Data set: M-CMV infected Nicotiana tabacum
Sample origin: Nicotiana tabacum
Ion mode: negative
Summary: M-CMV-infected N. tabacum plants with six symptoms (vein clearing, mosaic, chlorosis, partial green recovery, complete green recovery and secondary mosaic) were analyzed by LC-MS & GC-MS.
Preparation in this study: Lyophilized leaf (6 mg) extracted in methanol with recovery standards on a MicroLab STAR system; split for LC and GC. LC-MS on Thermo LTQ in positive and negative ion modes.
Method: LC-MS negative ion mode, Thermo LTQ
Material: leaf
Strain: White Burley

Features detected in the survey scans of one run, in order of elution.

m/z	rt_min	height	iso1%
481.1	3.28	3.7e3	45
342.2	3.28	1.4e3	-
339.2	3.28	9.3e2	-
761.2	3.28	8.4e2	-
907.1	3.29	5.6e3	38
730.4	3.29	1.2e3	-
403.2	3.29	9.5e2	-
577.4	3.30	1.4e3	-
174.1	3.30	1.0e3	-
474.4	3.30	1.0e3	-
563.4	3.30	9.7e2	-
459.1	3.30	9.1e2	-
475.2	3.31	3.2e3	37
949.3	3.31	1.9e3	47
390.3	3.31	1.4e3	-
518.9	3.31	1.3e3	-
353.1	3.31	1.2e3	-
527.4	3.31	1.1e3	-
643.4	3.31	9.1e2	-
402.3	3.31	8.5e2	-
805.3	3.32	3.0e3	47
417.3	3.32	2.7e3	-
317.2	3.32	2.6e3	-
429.2	3.32	2.5e3	46
431.3	3.32	1.6e3	-
837.5	3.33	5.8e3	55
323.2	3.33	2.5e3	24
330.3	3.33	1.5e3	-
401.0	3.33	1.5e3	-
333.2	3.33	1.4e3	-
559.4	3.33	1.2e3	57
670.5	3.33	1.1e3	-
470.3	3.33	1.0e3	-
803.0	3.34	3.4e3	43
160.2	3.34	2.1e3	-
276.2	3.34	1.6e3	-
836.9	3.34	1.5e3	-
401.3	3.34	1.2e3	-
647.3	3.35	1.8e3	63
415.3	3.35	1.6e3	-
717.3	3.35	1.4e3	41
331.3	3.35	9.0e2	-
481.2	3.36	4.1e3	-
465.3	3.36	1.2e3	-
843.2	3.36	1.2e3	58
580.4	3.36	1.0e3	-
334.4	3.36	9.8e2	-
720.3	3.36	9.7e2	-
476.5	3.36	8.3e2	-
698.3	3.37	2.3e3	-
577.4	3.37	2.3e3	55
614.4	3.37	1.2e3	-
341.3	3.37	3.5e3	-
520.8	3.37	2.7e3	-
208.2	3.37	2.1e3	-
485.2	3.37	1.3e3	-
441.3	3.37	1.2e3	-
525.3	3.37	1.2e3	53
480.3	3.37	8.7e2	-
322.2	3.37	8.5e2	-
249.2	3.38	3.2e3	-
197.0	3.38	2.5e3	-
851.2	3.38	1.5e3	40
385.2	3.38	1.5e3	-
190.2	3.38	1.3e3	-
507.4	3.38	1.2e3	-
265.1	3.38	9.7e2	-
295.2	3.38	9.0e2	-
178.2	3.39	2.5e3	-
315.1	3.39	1.7e3	-
236.4	3.39	1.3e3	-
759.9	3.39	1.1e3	-
392.3	3.39	1.1e3	-
272.9	3.39	1.0e3	-
400.2	3.39	9.7e2	-
860.3	3.39	8.1e2	79
431.0	3.40	4.9e3	21
285.2	3.40	1.1e3	-
391.4	3.40	9.0e2	-
388.3	3.40	8.5e2	-
187.1	3.41	5.3e3	-
685.3	3.41	4.0e3	54
222.9	3.41	3.2e3	-
825.2	3.41	2.8e3	50
409.2	3.41	1.0e3	-
300.3	3.41	9.7e2	-
524.3	3.41	9.6e2	-
391.1	3.41	8.7e2	-
240.0	3.41	3.8e3	-
368.3	3.41	9.3e2	-
403.1	3.42	9.7e2	-
361.2	3.42	9.3e2	-
641.3	3.42	8.8e2	-
819.4	3.43	5.8e3	45
821.4	3.43	2.3e3	-
282.4	3.43	1.5e3	-
439.3	3.43	1.0e3	-
220.2	3.44	1.6e3	-
204.1	3.44	1.2e3	-
345.2	3.44	9.1e2	-
921.1	3.45	4.4e3	65
569.3	3.45	3.8e3	28
341.3	3.45	3.0e3	-
505.1	3.45	2.8e3	-
422.3	3.45	1.7e3	32
344.3	3.45	1.6e3	-
263.2	3.45	1.5e3	-
554.3	3.45	1.5e3	-
472.9	3.45	8.5e2	-
243.0	3.45	4.8e3	-
245.0	3.45	3.7e3	-
647.2	3.45	1.7e3	-
393.3	3.45	9.6e2	-
710.4	3.45	8.8e2	-
460.5	3.45	8.2e2	-
598.0	3.46	3.4e3	46
410.3	3.46	2.7e3	-
452.5	3.46	1.4e3	-
708.3	3.46	9.8e2	-
221.1	3.47	6.2e3	23
518.2	3.47	5.5e3	-
343.3	3.47	4.3e3	-
477.1	3.47	3.6e3	32
539.1	3.47	3.2e3	-
491.0	3.47	2.8e3	-
954.5	3.47	2.0e3	80
538.7	3.47	1.9e3	-
913.1	3.47	1.6e3	-
623.4	3.47	1.6e3	-
369.2	3.47	1.5e3	-
331.2	3.47	1.4e3	-
311.3	3.47	1.4e3	-
572.5	3.47	9.1e2	-
385.3	3.47	9.0e2	-
218.1	3.47	8.8e2	-
254.4	3.48	2.9e3	-
317.3	3.48	2.8e3	-
453.4	3.48	2.2e3	-
433.3	3.48	1.8e3	-
709.4	3.48	1.5e3	-
597.4	3.48	9.6e2	-
866.9	3.48	9.5e2	-
561.3	3.48	8.5e2	-
419.3	3.49	5.2e3	27
252.0	3.49	3.9e3	-
500.6	3.49	3.9e3	-
501.1	3.49	2.6e3	-
502.1	3.49	2.0e3	-
399.3	3.49	1.4e3	-
803.5	3.49	1.4e3	62
425.2	3.49	1.2e3	-
372.4	3.49	8.8e2	-
513.3	3.49	8.3e2	-
142.1	3.49	6.1e3	-
760.0	3.49	3.5e3	50
447.3	3.49	1.3e3	-
514.4	3.49	1.1e3	-
434.4	3.49	9.2e2	-
517.3	3.50	3.5e3	-
111.1	3.50	2.8e3	-
525.3	3.50	2.4e3	-
141.0	3.50	2.1e3	-
578.8	3.50	1.8e3	-
355.1	3.50	1.8e3	-
564.4	3.50	1.4e3	-
582.4	3.50	1.2e3	-
608.5	3.50	1.2e3	-
444.4	3.50	1.2e3	-
759.3	3.50	9.8e2	-
323.2	3.51	1.1e3	-
459.2	3.51	1.0e3	-
390.4	3.51	8.2e2	-
549.3	3.52	4.1e3	39
603.0	3.52	2.3e3	40
307.2	3.52	2.2e3	-
190.4	3.52	2.2e3	-
666.3	3.52	1.3e3	59
295.2	3.52	1.1e3	-
602.0	3.52	1.1e3	-
585.3	3.52	1.0e3	-
625.2	3.53	6.4e3	33
684.3	3.53	3.7e3	58
160.2	3.53	2.0e3	-
890.9	3.53	9.2e2	-
505.5	3.54	1.6e3	49
486.4	3.54	9.9e2	-
217.0	3.54	8.4e2	-
457.0	3.54	3.6e3	-
154.0	3.54	2.5e3	-
442.4	3.54	2.5e3	48
669.2	3.54	1.2e3	-
378.3	3.54	9.1e2	-
884.3	3.55	2.2e3	49
330.2	3.55	1.7e3	-
453.9	3.55	1.7e3	-
328.3	3.55	1.6e3	-
321.2	3.55	1.2e3	-
509.4	3.55	1.1e3	-
615.5	3.55	1.0e3	-
383.1	3.55	9.3e2	-
